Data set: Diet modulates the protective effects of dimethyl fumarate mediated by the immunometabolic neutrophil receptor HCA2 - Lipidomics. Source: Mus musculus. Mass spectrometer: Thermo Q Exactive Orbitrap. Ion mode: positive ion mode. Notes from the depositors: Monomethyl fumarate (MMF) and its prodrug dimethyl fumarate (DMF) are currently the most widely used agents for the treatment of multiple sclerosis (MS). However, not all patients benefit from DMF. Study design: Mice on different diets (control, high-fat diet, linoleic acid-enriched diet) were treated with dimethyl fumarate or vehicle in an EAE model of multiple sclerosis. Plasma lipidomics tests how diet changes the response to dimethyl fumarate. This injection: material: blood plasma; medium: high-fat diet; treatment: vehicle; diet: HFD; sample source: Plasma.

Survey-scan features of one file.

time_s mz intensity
927 694.598 4.1e5
927 1010.612 3.6e5
927 622.614 3.5e5
927 620.598 3.3e5
927 850.571 2.9e5
927 870.559 2.8e5
927 938.547 2.1e5
930 866.664 6.6e6
930 1619.328 1.1e6
930 888.647 1.1e6
930 992.710 5.2e5
930 654.640 3.9e5
930 669.620 3.8e5
930 956.634 2.5e5
930 918.698 2.2e5
930 820.621 2.1e5
933 906.260 4.7e6
933 850.669 4.1e6
933 903.656 3.3e6
933 872.651 7.2e5
933 893.627 3.5e5
933 920.645 3.3e5
933 1175.606 3.1e5
933 562.520 2.6e5
933 985.659 2.6e5
933 1121.635 2.3e5
933 1053.647 2.1e5
933 961.613 2.1e5
936 902.701 1.1e6
936 971.644 1.1e6
936 1039.631 7.7e5
936 864.685 6.1e5
936 1107.618 5.9e5
936 813.751 2.5e5
937 900.686 3.7e5
937 758.643 2.0e5
939 837.619 7.1e5
939 750.409 5.2e5
939 685.437 4.1e5
939 1355.835 3.0e5
939 721.575 2.4e5
941 794.608 3.1e5
941 1079.900 2.2e5
942 1498.939 5.7e5
942 1520.921 3.0e5
942 1515.966 3.0e5
942 1014.751 2.5e5
946 808.625 2.0e6
946 688.623 6.7e5
946 666.641 5.3e5
946 830.605 4.2e5
946 667.606 4.1e5
946 917.673 3.1e5
946 852.589 3.1e5
948 842.665 5.6e6
948 789.687 4.0e6
948 827.703 3.5e6
948 593.599 2.0e6
948 615.582 1.1e6
948 972.745 1.1e6
948 811.667 8.3e5
948 849.686 7.2e5
948 864.647 7.2e5
948 752.621 4.5e5
948 946.729 4.2e5
948 932.636 2.2e5
949 832.666 1.8e6
949 656.597 7.4e5
949 792.672 4.6e5
949 784.624 4.6e5
949 810.687 3.8e5
949 630.620 2.9e5
949 727.484 2.7e5
949 992.764 2.4e5
949 616.605 2.3e5
949 670.612 2.0e5
949 755.596 2.0e5
949 648.630 1.9e5
951 705.502 4.8e5
951 858.640 2.2e5
953 619.603 2.2e5
957 662.607 8.2e5
957 640.625 6.7e5
957 879.704 5.9e5
957 840.684 3.0e5
957 706.505 2.3e5
957 918.698 2.0e5
958 746.607 4.6e5
958 924.683 2.7e5
960 833.710 2.4e6
960 855.693 7.3e5
960 684.650 5.3e5
960 846.705 4.5e5
960 796.623 3.3e5
960 804.649 3.3e5
960 836.617 3.2e5
960 808.661 2.7e5
960 923.681 2.3e5
960 677.548 2.0e5
963 891.654 5.7e6
963 959.642 2.0e6
963 1027.630 1.4e6
963 1095.618 1.0e6
963 1624.343 6.8e5
963 874.668 6.3e5
963 881.626 6.0e5
963 996.742 5.7e5
963 839.639 5.5e5
963 1163.606 5.2e5
963 630.580 5.1e5
963 905.670 5.1e5
963 1041.646 3.7e5
963 824.168 3.1e5
963 976.630 3.0e5
963 764.593 2.9e5
963 949.613 2.6e5
963 1017.600 2.4e5
963 1177.621 2.2e5
963 590.587 2.1e5
963 830.663 2.0e5
963 1199.810 1.9e5
965 852.685 2.7e6
965 904.715 1.1e6
965 908.644 6.7e5
965 801.608 6.5e5
965 948.743 4.7e5
965 801.625 4.4e5
965 517.461 3.3e5
965 898.667 2.9e5
965 1231.593 2.8e5
965 1085.587 2.2e5
965 1044.619 2.2e5
965 801.786 2.1e5
965 926.696 1.9e5
967 1109.633 3.3e5
967 973.658 2.9e5
968 829.267 4.2e5
970 876.684 1.2e6
971 831.699 3.1e5
972 669.619 4.9e5
974 810.638 2.6e6
974 832.621 6.3e5
974 854.603 4.2e5
974 922.590 2.2e5
976 780.673 3.3e6
976 798.684 2.7e6
976 618.619 1.5e6
976 834.638 1.1e6
976 856.620 2.9e5
976 888.651 2.8e5
976 600.609 2.2e5
976 772.621 2.0e5
978 619.529 9.9e5
978 671.560 7.5e5
978 668.657 6.2e5
978 656.597 5.6e5
978 830.711 5.3e5
978 758.608 4.0e5
978 616.604 2.1e5
980 880.677 4.9e5
982 645.545 1.8e6
982 605.552 3.9e5
982 661.540 2.8e5
982 640.589 2.6e5
985 878.701 4.3e6
985 776.655 1.3e6
985 900.683 5.2e5
985 786.639 3.2e5
987 581.492 6.1e5
987 603.534 3.6e5
987 998.760 3.3e5
987 597.466 3.3e5
988 808.623 1.1e6
988 576.536 9.8e5
988 980.281 4.9e5
988 830.604 2.8e5
988 996.734 2.4e5
990 802.667 4.2e6
990 824.650 5.6e5
990 974.752 2.9e5
990 734.607 2.5e5
992 836.653 9.8e5
992 1022.757 3.2e5
992 858.636 2.5e5
992 1229.114 2.2e5
993 630.619 9.7e6
993 648.629 5.0e6
993 1318.234 2.0e6
993 612.608 1.0e6
993 841.717 9.9e5
993 686.585 6.3e5
993 707.679 3.2e5
993 706.682 2.5e5
995 749.548 7.7e6
995 744.593 3.2e6
995 727.566 2.9e6
995 760.621 1.8e6
995 850.666 1.4e6
995 856.673 9.2e5
995 1397.171 7.6e5
995 619.602 6.0e5
995 765.522 5.9e5
995 810.682 5.1e5
995 782.604 5.1e5
995 804.586 3.5e5
995 772.623 2.5e5
995 863.697 2.1e5
998 803.701 6.5e5
1002 852.683 6.1e6
1002 854.696 3.5e6
1002 870.692 1.4e6
1002 1266.199 1.3e6
1002 654.639 6.8e5
1002 676.620 6.7e5
1002 1000.770 5.9e5
1002 660.567 3.3e5
1002 892.674 2.8e5
1004 604.601 7.7e6
1004 1459.285 4.8e6
1004 622.612 3.9e6
1004 810.637 1.9e6
1004 874.665 1.4e6
1004 586.590 8.6e5
1004 918.694 7.4e5
1004 669.617 4.1e5
1004 832.618 3.8e5
1004 784.618 3.7e5
1004 1126.620 3.6e5
1004 837.574 3.0e5
1004 1099.602 2.9e5
1004 804.550 2.4e5
1004 854.599 2.2e5
1007 1630.389 4.2e6
1007 973.655 4.2e6
1007 1041.642 2.7e6
1007 1245.025 2.0e6
1007 1720.357 1.9e6
1007 838.181 1.9e6
1007 1109.630 1.6e6
1007 853.652 1.5e6
1007 1279.020 1.4e6
1007 818.662 1.3e6
1007 922.657 1.3e6
1007 919.685 1.3e6
1007 895.638 1.2e6
1007 1313.014 1.1e6
1007 797.690 8.9e5
1007 778.607 8.5e5
1007 1177.618 8.4e5
1007 872.175 8.0e5
1007 1055.658 7.7e5
1007 866.658 6.9e5
1007 1652.876 6.6e5
1007 1024.768 6.4e5
1007 906.170 6.2e5
1007 987.672 6.1e5
1007 1274.504 5.9e5
1007 1288.017 5.8e5
1007 1123.647 5.2e5
1007 1347.006 5.0e5
1007 1382.004 5.0e5
1007 874.747 5.0e5
1007 920.707 4.8e5
1007 963.626 4.8e5
1007 939.659 4.5e5
1007 1415.497 4.4e5
1007 990.644 4.2e5
1007 1449.489 4.0e5
1007 1788.346 3.9e5
1007 780.549 3.8e5
1007 1381.001 3.5e5
1007 840.643 3.4e5
1007 974.157 3.3e5
1007 899.651 2.9e5
1007 1449.992 2.6e5
1007 833.583 2.5e5
1007 934.646 2.5e5
1007 967.637 2.3e5
1007 1168.594 2.3e5
1007 772.659 2.3e5
1007 1075.636 2.2e5
1007 1042.146 2.1e5
1007 982.606 2.1e5
1010 828.682 4.3e6
1010 904.714 1.2e6
1010 629.547 7.6e5
1010 1031.612 4.9e5
1010 1191.635 4.3e5
1010 1245.604 4.1e5
1010 1058.629 3.2e5
1010 836.615 3.1e5
1010 881.716 2.5e5
1010 1007.645 2.3e5
1010 1192.784 2.2e5
1013 844.676 2.1e6
1013 998.755 9.4e5
1013 1259.623 2.6e5
1015 1649.370 3.2e6
1017 812.698 9.0e6
1017 632.633 5.7e6
1017 786.637 8.9e5
1017 614.623 8.3e5
1017 902.664 7.0e5
1017 679.563 3.2e5
1017 1717.355 2.9e5
1017 1039.645 2.3e5
1017 645.620 2.2e5
1021 920.312 5.5e6
1021 670.611 2.3e6
1021 630.619 1.0e6
1021 648.630 5.0e5
1022 894.696 5.3e6
1022 672.626 1.2e6
1022 650.645 9.3e5
1022 916.677 7.1e5
1022 841.718 3.6e5
1022 984.667 2.6e5
1026 1000.776 1.0e6
1031 646.613 1.1e6
1031 624.631 6.8e5
1032 1054.301 3.4e5
1032 684.629 2.7e5
1035 701.550 2.8e5
1037 785.587 6.8e5
1037 729.581 2.7e5
1037 764.657 2.5e5
1038 870.697 4.9e6
1038 769.612 2.6e6
1038 747.631 2.5e6
1038 892.679 5.0e5
1038 477.337 5.0e5
1038 485.400 4.1e5
1038 819.724 3.2e5
1038 792.689 2.1e5
1038 960.667 2.1e5
1038 806.678 1.9e5
1040 733.614 3.9e5
1040 976.775 3.0e5
1040 751.625 2.5e5
1040 773.604 2.4e5
1040 819.628 2.2e5
1042 690.638 1.5e6
1042 668.656 1.3e6
1042 986.759 2.8e5
1042 907.736 2.5e5
1042 836.700 2.2e5
1042 650.646 2.0e5
1043 658.612 9.0e6
1043 618.620 3.9e6
1043 636.630 1.9e6
1043 1294.236 4.4e5
1043 600.609 4.2e5
1043 674.586 2.6e5
1043 866.702 2.1e5
1045 711.570 2.6e5
1047 705.581 2.7e5
1047 849.638 1.9e5
1050 829.719 3.2e6
1050 851.701 6.9e5
1051 920.716 2.7e5
1053 848.698 5.4e5
1056 707.596 2.7e5
1056 939.793 2.0e5
1057 962.760 5.4e5
1057 647.560 4.8e5
1057 984.742 3.5e5
1057 1006.726 2.3e5
1059 856.718 1.2e6
1059 634.651 6.8e5
1059 689.571 6.1e5
1059 988.777 3.9e5
1059 656.633 3.9e5
1059 684.615 3.0e5
1059 740.525 1.9e5
1061 994.334 1.6e6
1061 715.587 3.0e5
1061 1010.758 2.2e5
1062 836.655 1.9e5
1064 906.722 8.8e5
1064 911.676 8.4e5
1064 628.376 6.1e5
1064 965.809 5.3e5
1066 960.787 4.4e5
1068 631.565 9.4e5
1068 608.635 6.0e5
1068 605.549 5.3e5
1068 660.628 4.2e5
1068 1128.319 3.7e5
1068 630.617 3.4e5
1068 788.655 2.4e5
1068 638.646 2.4e5
1071 741.602 2.7e5
1072 922.724 2.2e5
1074 701.548 1.9e5
1076 804.685 3.2e5
1077 830.699 1.5e6
1077 683.594 7.6e5
1077 989.774 2.3e5
1079 650.644 9.3e6
1079 1322.263 6.2e6
